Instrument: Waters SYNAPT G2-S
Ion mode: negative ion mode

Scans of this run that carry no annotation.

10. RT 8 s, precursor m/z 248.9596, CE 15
peak_list = [(52.701,93),(135.913,79),(180.925,100)]

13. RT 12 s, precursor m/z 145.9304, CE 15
peak_list = [(52.247,100)]

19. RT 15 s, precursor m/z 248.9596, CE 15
peak_list = [(136.926,68),(152.919,100)]

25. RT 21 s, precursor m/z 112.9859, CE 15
peak_list = [(99.925,100)]

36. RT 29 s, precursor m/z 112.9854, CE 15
peak_list = [(99.924,100)]

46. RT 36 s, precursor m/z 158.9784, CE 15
peak_list = [(70.999,100),(71.095,20),(114.989,63),(117.228,34)]

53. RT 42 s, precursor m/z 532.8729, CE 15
peak_list = [(78.958,77),(94.924,54),(99.009,77),(108.903,73),(124.008,88),(124.110,41),(124.991,100),(135.029,69),(139.898,42),(147.031,74),(176.901,63),(195.051,58),(230.921,55),(238.879,55),(276.852,59),(368.432,78),(384.917,73),(452.887,62)]

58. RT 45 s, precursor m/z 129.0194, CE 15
peak_list = [(91.417,100)]

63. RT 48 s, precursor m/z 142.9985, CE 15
peak_list = [(81.810,100)]

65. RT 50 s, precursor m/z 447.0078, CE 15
peak_list = [(85.028,8),(87.009,23),(96.960,100),(97.960,5),(115.002,36),(124.013,6),(128.037,5),(147.030,10),(157.014,6),(168.060,7),(175.025,68),(176.027,5),(179.835,5),(230.290,5),(285.027,6),(328.952,5),(329.050,6),(351.057,11)]

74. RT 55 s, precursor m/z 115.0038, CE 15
peak_list = [(58.735,100)]

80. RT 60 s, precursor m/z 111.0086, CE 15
peak_list = [(61.330,100)]

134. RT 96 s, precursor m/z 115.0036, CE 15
peak_list = [(94.086,100)]

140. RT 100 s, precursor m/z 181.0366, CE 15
peak_list = [(96.022,21),(108.046,29),(111.038,21),(123.035,66),(138.034,30),(138.059,44),(138.999,49),(165.898,46),(181.034,100),(181.040,84)]

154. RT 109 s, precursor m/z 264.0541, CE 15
peak_list = [(106.031,38),(124.009,100),(132.031,25),(137.024,41),(138.034,38),(138.057,40),(139.001,49),(139.041,20),(148.049,24),(151.027,23),(158.060,26),(178.064,23),(179.033,19),(181.077,19),(197.045,57),(198.051,26),(205.977,20),(235.000,30)]

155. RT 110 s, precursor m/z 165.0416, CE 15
peak_list = [(109.027,40),(122.025,47),(122.043,100),(124.011,60),(136.039,81),(165.044,35)]

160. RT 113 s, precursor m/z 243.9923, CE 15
peak_list = [(92.027,5),(93.035,5),(95.052,7),(106.028,4),(108.044,6),(122.037,6),(123.045,54),(124.041,4),(136.041,14),(149.025,9),(162.020,5),(164.036,31),(166.052,7),(167.035,100)]

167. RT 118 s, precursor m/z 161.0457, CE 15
peak_list = [(118.030,19),(132.044,7),(146.024,22),(147.034,100),(148.036,17),(158.026,9)]

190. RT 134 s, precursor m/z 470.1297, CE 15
peak_list = [(82.030,21),(85.031,24),(93.035,24),(113.026,12),(134.038,12),(145.064,25),(149.064,21),(172.992,100),(175.060,23),(193.051,29),(195.066,14),(197.046,17),(207.068,21),(213.049,15),(237.991,14),(272.059,14),(273.009,14),(470.129,26)]

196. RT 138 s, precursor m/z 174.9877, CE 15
peak_list = [(87.008,100),(115.037,32),(133.027,31),(135.048,23),(161.022,19),(162.021,32),(163.029,79),(163.035,15),(174.985,36)]

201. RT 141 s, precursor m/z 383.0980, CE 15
peak_list = [(96.961,30),(109.026,20),(128.056,28),(137.025,100),(139.041,22),(149.022,20),(161.025,22),(163.076,19),(189.061,20),(207.064,23),(216.979,17),(245.076,20),(270.053,46),(285.074,29),(303.086,29),(304.079,19),(305.096,18),(383.099,18)]

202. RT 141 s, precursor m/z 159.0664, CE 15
peak_list = [(68.357,19),(98.912,23),(119.052,100)]

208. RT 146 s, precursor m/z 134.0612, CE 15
peak_list = [(134.061,100)]

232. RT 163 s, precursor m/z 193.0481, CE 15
peak_list = [(59.084,47),(97.011,20),(116.054,26),(118.031,46),(119.035,24),(124.023,39),(125.006,100),(125.010,24),(127.002,65),(132.044,39),(135.986,31),(139.022,16),(149.064,36),(152.018,38),(160.036,16),(179.004,29),(181.856,39)]

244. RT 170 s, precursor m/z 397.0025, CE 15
peak_list = [(107.050,35),(187.007,100),(188.010,8)]

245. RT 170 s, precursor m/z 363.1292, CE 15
peak_list = [(107.051,8),(168.072,7),(178.092,11),(187.100,10),(191.986,8),(195.054,11),(224.066,18),(237.289,10),(239.077,6),(239.084,25),(239.094,8),(240.084,8),(256.944,7),(258.934,100),(261.805,9),(274.739,10),(330.847,9)]

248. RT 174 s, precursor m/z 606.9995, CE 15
peak_list = [(107.051,15),(187.008,100),(188.010,9),(189.003,5),(397.003,27),(398.005,6)]

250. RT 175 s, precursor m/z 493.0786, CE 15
peak_list = [(79.957,7),(80.964,4),(107.050,17),(187.007,100),(188.010,8),(189.003,5),(189.012,7),(370.101,4)]

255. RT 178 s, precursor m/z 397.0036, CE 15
peak_list = [(107.051,35),(187.008,100),(188.011,7),(189.003,5)]

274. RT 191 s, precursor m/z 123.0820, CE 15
peak_list = [(67.407,100),(79.521,42)]

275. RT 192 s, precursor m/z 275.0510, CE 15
peak_list = [(93.039,41),(120.045,34),(126.970,34),(127.053,34),(130.066,24),(131.068,38),(135.040,28),(146.040,29),(146.058,38),(159.046,79),(161.062,56),(162.066,46),(169.085,22),(169.126,29),(172.126,58),(182.024,46),(207.064,100),(229.021,38)]

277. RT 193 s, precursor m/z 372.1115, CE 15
peak_list = [(122.038,5),(135.045,29),(191.073,16),(192.076,5),(274.147,6),(290.142,6),(292.155,100),(293.160,30),(372.112,39)]

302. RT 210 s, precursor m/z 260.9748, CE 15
peak_list = [(126.012,17),(127.959,5),(189.974,100),(191.969,39),(192.972,5),(223.109,15),(254.744,9)]

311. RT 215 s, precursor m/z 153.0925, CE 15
peak_list = [(153.092,100)]

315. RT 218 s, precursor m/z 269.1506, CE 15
peak_list = [(85.047,35),(107.049,28),(127.052,51),(128.034,33),(129.039,21),(140.112,37),(145.063,100),(160.035,40),(161.903,27),(174.093,22),(207.142,23),(207.151,53),(208.153,64),(225.104,21),(227.129,24),(243.054,36),(256.255,56),(269.154,64)]

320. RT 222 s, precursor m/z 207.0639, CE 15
peak_list = [(73.948,29),(128.993,56),(138.001,37),(140.080,100),(150.951,25),(159.039,53),(161.057,35),(164.078,25),(179.000,29),(181.084,27)]

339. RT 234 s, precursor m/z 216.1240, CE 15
peak_list = [(87.612,50),(146.024,100)]

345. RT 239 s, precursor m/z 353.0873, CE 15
peak_list = [(93.034,100),(103.055,26),(121.029,64),(132.904,35),(137.062,39),(149.907,67),(160.079,34),(176.079,32),(193.891,24),(198.973,38),(214.052,65),(221.053,41),(252.033,34),(272.128,41),(280.717,83),(306.925,34),(310.134,29),(311.172,26)]

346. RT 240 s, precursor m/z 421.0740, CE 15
peak_list = [(125.060,8),(133.011,7),(136.052,10),(151.043,13),(159.082,11),(161.098,29),(176.081,15),(204.119,26),(205.124,40),(283.135,90),(284.137,10),(299.158,9),(299.167,12),(301.144,19),(317.176,100),(318.181,23),(329.170,8),(347.188,56)]

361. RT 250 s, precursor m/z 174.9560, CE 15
peak_list = [(108.053,95),(133.064,100)]

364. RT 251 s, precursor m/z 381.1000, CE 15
peak_list = [(146.074,20),(169.084,25),(185.101,36),(193.037,27),(219.097,18),(219.911,38),(227.854,18),(253.126,51),(254.122,25),(301.144,100),(302.141,27),(302.152,54),(307.726,21),(335.995,20),(344.123,30),(352.281,22),(381.095,45),(381.104,85)]

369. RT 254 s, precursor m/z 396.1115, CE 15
peak_list = [(79.958,4),(104.929,8),(121.031,6),(138.092,6),(165.088,6),(179.106,6),(185.102,5),(194.118,64),(195.122,7),(209.080,26),(210.082,5),(215.070,5),(239.039,7),(244.126,6),(316.156,7),(351.021,5),(352.191,5),(396.113,100)]

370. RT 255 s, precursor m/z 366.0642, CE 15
peak_list = [(96.044,49),(108.020,25),(109.935,100),(135.044,94),(149.095,29),(151.020,25),(159.046,36),(177.000,28),(209.077,81),(262.995,84),(287.106,25),(288.120,42),(290.140,33),(298.077,89),(299.068,43),(301.064,33),(303.845,54),(330.800,71)]

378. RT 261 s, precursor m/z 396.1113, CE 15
peak_list = [(129.021,5),(147.048,9),(148.053,19),(168.103,31),(169.105,8),(179.107,5),(192.946,6),(228.011,17),(249.727,6),(251.933,7),(262.779,6),(292.893,8),(314.666,5),(316.155,100),(317.159,47),(330.139,6),(353.103,7),(396.113,68)]

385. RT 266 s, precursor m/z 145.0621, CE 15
peak_list = [(93.741,100)]

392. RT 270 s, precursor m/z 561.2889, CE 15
peak_list = [(109.041,5),(127.051,20),(145.062,24),(207.151,14),(251.139,9),(269.150,100),(270.154,23),(561.289,16)]

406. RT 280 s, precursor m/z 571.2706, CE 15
peak_list = [(101.025,9),(175.097,100),(176.103,11),(227.001,5),(231.032,4),(235.846,5),(305.054,25),(305.103,4),(306.059,5),(311.286,6),(325.000,5),(373.183,89),(374.181,6),(374.190,27),(398.165,19),(416.027,4),(435.149,12),(437.658,9)]

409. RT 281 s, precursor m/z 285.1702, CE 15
peak_list = [(60.991,16),(87.046,12),(126.971,16),(131.897,12),(147.892,10),(148.898,18),(148.958,9),(149.908,100),(150.915,15),(151.924,41),(153.127,8),(175.078,9),(180.144,21),(183.015,59),(225.059,25),(239.901,23),(250.189,17),(267.111,14)]

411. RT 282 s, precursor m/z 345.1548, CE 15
peak_list = [(82.049,25),(87.008,30),(101.945,41),(111.009,35),(113.023,100),(113.027,77),(115.004,33),(137.057,38),(159.032,32),(205.989,54),(237.047,41),(244.097,35),(261.084,45),(279.133,32),(284.847,30),(303.117,30),(303.173,48),(345.152,95)]

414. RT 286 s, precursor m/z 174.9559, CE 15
peak_list = [(50.954,72),(97.134,62),(109.026,42),(122.985,51),(130.966,100),(140.904,41)]

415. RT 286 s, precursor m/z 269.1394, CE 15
peak_list = [(106.043,10),(127.052,6),(135.045,45),(135.067,5),(145.064,14),(152.013,5),(163.040,100),(178.065,41),(184.017,7),(191.144,4),(193.086,14),(193.091,7),(207.150,11),(211.963,6),(239.135,6),(251.245,6),(257.103,4),(269.139,13)]

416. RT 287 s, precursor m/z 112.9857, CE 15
peak_list = [(68.569,83),(82.820,100)]

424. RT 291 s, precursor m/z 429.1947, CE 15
peak_list = [(96.960,11),(142.968,2),(169.122,3),(174.955,2),(179.142,2),(202.919,2),(207.107,2),(214.112,2),(218.882,2),(257.177,10),(271.184,2),(305.087,2),(316.094,2),(345.154,2),(369.135,2),(385.164,3),(419.207,2),(429.194,100)]

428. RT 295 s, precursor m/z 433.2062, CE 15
peak_list = [(69.034,32),(114.018,27),(168.862,41),(178.135,27),(194.059,48),(195.008,27),(257.173,89),(258.178,60),(263.048,36),(276.079,35),(303.840,100),(319.090,32),(321.034,46),(321.077,62),(323.086,40),(327.161,30),(369.062,30),(369.412,32)]

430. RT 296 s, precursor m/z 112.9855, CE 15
peak_list = [(99.926,100)]

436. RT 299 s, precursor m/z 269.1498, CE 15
peak_list = [(127.051,71),(145.064,43),(147.893,77),(179.016,41),(189.093,55),(196.972,100),(225.111,27),(244.064,34)]

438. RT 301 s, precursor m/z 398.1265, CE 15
peak_list = [(148.053,12),(161.061,6),(217.087,8),(318.170,100),(319.173,19),(398.128,41)]

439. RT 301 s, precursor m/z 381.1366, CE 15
peak_list = [(96.961,6),(116.929,4),(123.082,5),(143.089,2),(160.921,2),(185.095,3),(185.100,13),(205.083,3),(249.816,2),(251.145,3),(258.025,2),(269.997,3),(271.172,11),(279.096,2),(314.139,6),(314.149,3),(352.063,2),(381.138,100)]

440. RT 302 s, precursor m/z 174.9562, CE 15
peak_list = [(86.976,59),(119.051,81),(123.967,74),(130.965,100),(132.026,85),(146.958,56)]

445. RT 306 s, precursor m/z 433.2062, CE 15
peak_list = [(113.069,6),(130.970,6),(167.144,14),(175.025,7),(207.984,8),(224.956,8),(239.170,8),(251.901,7),(257.168,17),(257.177,100),(258.179,12),(259.001,7),(259.184,8),(285.168,8),(300.041,7),(342.110,6),(370.786,7),(424.984,6)]
